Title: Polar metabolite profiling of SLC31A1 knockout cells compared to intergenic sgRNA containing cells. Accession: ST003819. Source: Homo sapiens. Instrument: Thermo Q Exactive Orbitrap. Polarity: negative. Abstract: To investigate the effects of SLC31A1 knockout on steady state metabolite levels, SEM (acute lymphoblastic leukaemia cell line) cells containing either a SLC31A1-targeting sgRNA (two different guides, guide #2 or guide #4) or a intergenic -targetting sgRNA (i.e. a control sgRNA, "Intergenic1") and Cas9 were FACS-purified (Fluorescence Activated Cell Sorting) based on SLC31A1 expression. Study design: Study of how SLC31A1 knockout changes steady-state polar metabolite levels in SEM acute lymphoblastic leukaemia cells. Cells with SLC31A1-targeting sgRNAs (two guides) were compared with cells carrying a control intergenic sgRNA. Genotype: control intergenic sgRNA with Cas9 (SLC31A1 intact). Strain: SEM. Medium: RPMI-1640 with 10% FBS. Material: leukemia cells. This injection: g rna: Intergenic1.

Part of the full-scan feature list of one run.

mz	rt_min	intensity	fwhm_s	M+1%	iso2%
417.031	15.68	2.5e5	51	-	-
306.011	15.68	1.9e5	12	-	-
341.016	15.70	3.5e5	49	14	-
312.036	15.72	2.1e5	18	-	-
268.010	15.74	2.9e5	32	-	-
387.021	15.80	2.9e5	24	16	-
410.960	15.84	1.3e6	18	15	9
166.054	15.88	5.2e5	348	-	-
413.036	15.88	1.9e5	155	-	-
267.015	15.90	2.2e5	47	-	-
284.989	15.98	6.0e5	20	-	-
199.025	15.98	4.0e5	17	-	-
169.014	15.98	3.1e5	17	-	-
153.019	16.00	9.6e5	17	10	-
171.030	16.00	4.4e5	17	-	-
215.020	16.02	4.6e5	17	12	-
287.005	16.08	2.5e6	16	11	3
268.994	16.08	1.2e6	16	11	-
222.989	16.08	3.8e5	16	-	-
303.000	16.08	3.4e5	16	-	-
240.999	16.10	2.7e5	16	-	-
444.948	16.12	8.1e5	25	19	-
313.020	16.18	9.2e5	16	13	-
193.014	16.18	1.7e5	18	-	-
357.010	16.24	5.0e5	17	15	-
389.037	16.30	6.7e5	16	14	-
214.984	16.32	1.2e6	13	8	-
408.899	16.46	2.0e5	76	-	-
305.015	16.48	2.9e5	14	-	-
237.004	16.52	3.8e5	16	19	-
234.989	16.52	1.9e5	16	-	-
407.902	16.60	2.7e5	99	-	-
406.903	16.66	1.3e6	98	-	-
240.999	16.78	5.0e5	16	12	-
328.925	16.78	3.7e5	171	-	-
484.880	16.88	4.1e5	82	28	-
170.997	16.88	3.2e5	119	-	-
135.945	16.88	1.7e5	106	-	-
250.948	16.92	2.2e5	137	-	-
231.974	16.94	5.8e5	17	7	10
268.010	17.06	5.1e5	17	-	-
292.891	17.12	2.5e5	87	-	-
310.902	17.16	1.8e5	69	-	-
293.176	17.28	5.7e5	304	21	-
237.125	17.28	4.6e5	235	-	-
96.977	17.38	3.0e5	12	-	-
127.999	17.38	2.0e5	26	-	-
154.947	17.48	1.7e6	58	-	-
96.977	17.52	3.1e5	11	-	-
174.955	17.54	2.5e5	47	-	-
155.947	17.54	1.8e5	57	-	-
232.925	17.60	8.9e5	54	-	-
173.958	17.60	3.8e5	52	16	-
145.014	17.62	4.6e5	13	-	-
96.977	17.64	3.0e5	12	-	-
127.999	17.68	3.5e5	12	6	-
94.993	17.70	4.0e5	41	-	-
188.020	17.70	1.9e5	40	-	-
96.988	17.86	8.4e5	5	-	-
266.929	17.90	2.5e5	35	-	-
200.957	17.92	2.2e5	37	-	-
162.950	17.94	2.1e5	20	-	-
294.920	17.94	1.9e5	5	-	-
162.953	17.96	7.1e5	9	-	-
313.918	17.98	2.0e5	24	-	-
189.943	18.00	9.3e5	23	-	-
838.063	18.00	4.8e5	16	-	-
228.840	18.00	3.0e5	24	-	-
96.988	18.02	2.0e6	25	-	-
124.001	18.02	3.8e5	15	-	-
134.973	18.02	3.0e5	20	-	-
845.230	18.02	2.8e5	18	-	-
122.963	18.02	2.8e5	13	-	-
349.390	18.02	2.0e5	15	-	-
91.638	18.02	1.9e5	18	-	-
150.962	18.02	1.7e5	9	-	-
272.921	18.04	2.1e6	23	-	-
164.964	18.04	1.3e6	22	-	-
484.850	18.04	1.3e6	18	-	-
908.712	18.04	1.2e6	15	13	-
802.743	18.04	9.0e5	16	-	-
295.405	18.04	7.5e5	20	-	-
873.383	18.04	7.4e5	6	-	-
246.942	18.04	7.4e5	21	-	-
228.944	18.04	6.5e5	21	-	-
970.688	18.04	6.5e5	15	-	-
754.087	18.04	6.3e5	22	-	-
389.877	18.04	4.0e5	13	-	-
400.846	18.04	3.8e5	16	-	-
185.976	18.04	3.7e5	25	-	-
860.053	18.04	3.7e5	13	-	-
878.215	18.04	3.3e5	11	-	-
168.962	18.04	2.2e5	25	-	-
286.890	18.04	2.2e5	11	-	-
555.827	18.04	2.0e5	16	-	-
244.963	18.04	2.0e5	23	-	-
866.724	18.04	1.9e5	15	-	-
334.736	18.04	1.8e5	20	-	-
401.370	18.06	2.2e6	15	-	-
652.791	18.06	1.9e6	16	12	43
666.282	18.06	7.7e5	14	72	-
228.920	18.06	7.0e5	23	-	-
864.723	18.06	6.6e5	16	-	-
732.095	18.06	6.6e5	11	-	-
686.280	18.06	6.4e5	14	76	-
633.296	18.06	6.2e5	15	75	-
613.301	18.06	5.8e5	16	-	-
580.313	18.06	5.5e5	11	50	-
767.418	18.06	5.5e5	13	-	-
792.245	18.06	4.7e5	7	70	-
163.015	18.06	3.7e5	18	-	-
813.737	18.06	2.9e5	8	-	-
164.978	18.06	2.9e5	23	-	-
601.805	18.06	2.6e5	17	-	-
211.953	18.06	2.3e5	16	-	-
73.978	18.06	1.9e5	10	-	-
82.973	18.06	1.9e5	21	-	-
790.076	18.06	1.8e5	17	-	-
352.862	18.06	1.7e5	14	-	-
873.719	18.06	1.7e5	13	-	-
368.384	18.07	1.8e6	16	65	-
877.713	18.07	9.9e5	16	34	-
310.935	18.07	9.9e5	20	-	-
719.266	18.07	7.1e5	17	-	-
739.262	18.07	5.9e5	13	78	-
482.871	18.07	4.7e5	14	-	-
772.250	18.07	4.7e5	14	75	-
707.773	18.07	4.4e5	13	-	-
79.865	18.07	3.0e5	15	-	-
468.855	18.07	2.9e5	10	-	-
103.413	18.07	2.7e5	14	-	-
590.815	18.07	2.3e5	14	-	-
383.889	18.07	2.1e5	18	-	-
791.744	18.09	2.5e6	14	13	-
348.388	18.09	2.2e6	16	49	-
844.728	18.09	1.4e6	16	-	-
526.828	18.09	1.1e6	17	-	-
758.758	18.09	9.7e5	15	23	49
897.709	18.09	8.5e5	16	-	-
376.907	18.09	8.1e5	22	-	-
416.899	18.09	7.0e5	18	-	-
560.317	18.09	6.1e5	13	-	-
296.919	18.09	4.6e5	18	-	-
749.766	18.09	4.1e5	13	-	-
449.861	18.09	4.1e5	10	-	-
719.099	18.09	3.6e5	8	-	-
754.422	18.09	3.3e5	15	-	-
167.961	18.09	3.0e5	24	-	-
489.853	18.09	2.9e5	17	-	-
309.951	18.09	2.7e5	21	-	-
732.428	18.09	2.7e5	9	75	-
303.909	18.09	2.2e5	16	-	-
335.398	18.09	2.0e5	7	-	-
400.654	18.09	2.0e5	14	-	-
294.769	18.09	1.7e5	17	-	-
144.975	18.11	2.0e6	16	-	-
204.971	18.11	1.3e6	24	-	-
82.975	18.11	9.2e5	24	-	-
789.409	18.11	5.7e5	18	-	-
950.693	18.11	5.1e5	10	-	-
983.677	18.11	5.1e5	8	-	-
91.639	18.11	4.6e5	16	-	-
237.932	18.11	4.6e5	24	-	-
696.778	18.11	3.9e5	15	-	-
454.351	18.11	3.8e5	15	48	-
522.863	18.11	3.3e5	18	-	-
122.963	18.11	3.1e5	16	-	-
156.955	18.11	3.1e5	13	-	-
315.402	18.11	3.0e5	16	-	-
378.886	18.11	2.8e5	23	-	-
895.373	18.11	2.7e5	9	-	-
372.894	18.11	2.7e5	28	-	-
294.890	18.11	2.4e5	16	-	-
225.969	18.11	2.3e5	17	-	-
754.756	18.11	1.9e5	20	-	-
83.726	18.11	1.7e5	16	-	-
277.925	18.13	1.6e6	20	-	-
270.942	18.13	1.1e6	23	-	-
296.908	18.13	9.6e5	22	-	-
171.960	18.13	8.9e5	23	-	-
162.967	18.13	8.0e5	24	-	-
162.954	18.13	7.0e5	20	-	-
343.897	18.13	6.9e5	22	-	-
190.943	18.13	5.1e5	25	-	-
190.955	18.13	5.0e5	22	-	-
480.852	18.13	4.1e5	18	-	-
362.891	18.13	3.3e5	21	-	-
420.864	18.13	3.2e5	17	-	-
188.948	18.13	2.4e5	24	-	-
163.994	18.13	2.2e5	21	-	-
268.939	18.13	1.9e5	21	-	-
865.729	18.13	1.9e5	9	-	-
256.927	18.15	5.2e5	21	-	-
683.443	18.15	4.6e5	20	-	-
124.001	18.15	4.1e5	12	-	-
269.958	18.15	3.9e5	17	-	-
203.987	18.15	2.8e5	22	-	-
898.210	18.15	2.8e5	14	-	-
416.947	18.15	2.2e5	15	-	-
162.903	18.17	3.5e5	17	-	-
402.884	18.17	2.2e5	20	-	-
384.875	18.17	1.8e5	18	-	-
825.230	18.19	3.3e5	18	-	-
438.929	18.19	2.0e5	9	-	-
260.952	18.19	1.9e5	10	-	-
789.743	18.21	2.5e5	14	-	-
163.017	18.23	2.4e5	21	-	-
122.963	18.29	1.7e5	9	-	-
693.765	18.32	2.6e5	7	-	-
746.746	18.32	2.1e5	10	-	-
726.750	18.34	2.6e5	10	-	-
673.770	18.34	2.2e5	8	-	-
779.735	18.34	1.8e5	8	-	-
946.671	18.34	1.8e5	9	-	-
832.715	18.34	1.7e5	7	-	-
640.782	18.34	1.7e5	8	-	-
456.834	18.36	1.0e6	11	6	7
522.805	18.36	5.8e5	12	10	-
408.855	18.36	5.2e5	13	-	-
375.869	18.36	4.6e5	8	-	-
355.873	18.36	4.4e5	10	-	-
628.773	18.36	4.1e5	10	14	-
562.800	18.36	3.7e5	12	-	-
734.738	18.36	3.3e5	7	-	-
840.706	18.36	3.0e5	8	-	-
620.786	18.36	2.3e5	10	24	-
350.870	18.38	2.3e6	12	4	6
416.842	18.38	2.0e6	11	6	6
284.898	18.40	3.3e5	12	-	-
538.779	18.42	2.7e5	9	-	-
644.746	18.42	2.5e5	7	-	-
750.714	18.42	2.0e5	6	-	-
578.773	18.42	1.8e5	9	-	-
363.860	18.42	1.7e5	8	-	-
472.808	18.44	4.6e5	9	-	-
424.829	18.44	1.7e5	7	-	-
366.844	18.46	1.0e6	11	3	15
432.816	18.46	8.2e5	11	7	13
660.720	18.46	1.8e5	7	-	-
326.852	18.48	1.6e6	13	5	16
554.755	18.48	2.1e5	10	-	-
448.790	18.50	6.2e5	12	7	21
488.782	18.50	3.0e5	12	-	-
161.958	18.50	2.2e5	18	-	-
182.931	18.52	1.6e6	17	3	8
382.818	18.52	7.4e5	14	-	-
156.952	18.52	3.9e5	18	-	-
200.942	18.52	3.5e5	18	-	-
194.908	18.54	5.4e5	16	-	-
276.854	18.56	1.2e6	16	3	23
342.826	18.56	1.1e6	14	5	21
398.792	18.56	4.6e5	17	5	27
504.756	18.56	2.5e5	22	-	-
119.002	18.56	1.9e5	18	-	-
95.986	18.58	2.4e6	18	-	-
139.976	18.58	1.8e6	20	-	-
160.949	18.58	1.7e6	22	-	-
72.970	18.58	1.5e6	19	-	-
198.905	18.58	8.7e5	14	-	-
154.916	18.58	7.6e5	14	-	-
358.800	18.58	5.3e5	14	-	-
464.764	18.58	4.4e5	22	9	32
97.984	18.58	1.8e5	19	-	-
236.861	18.60	1.9e6	13	3	21
414.766	18.60	1.8e5	17	-	-
520.730	18.60	1.7e5	17	-	-
292.828	18.62	3.0e5	13	-	-
480.737	18.64	2.6e5	17	-	-
156.908	18.72	2.0e5	39	-	-
154.947	18.98	4.5e5	13	-	-
350.870	18.98	3.4e5	26	4	-
416.842	18.98	3.2e5	18	-	-
334.896	18.98	2.1e5	33	-	-
127.999	19.01	2.4e5	24	-	-
145.014	19.03	3.4e5	41	-	-
127.999	19.37	2.9e5	21	-	-
127.999	19.56	2.8e5	17	6	-
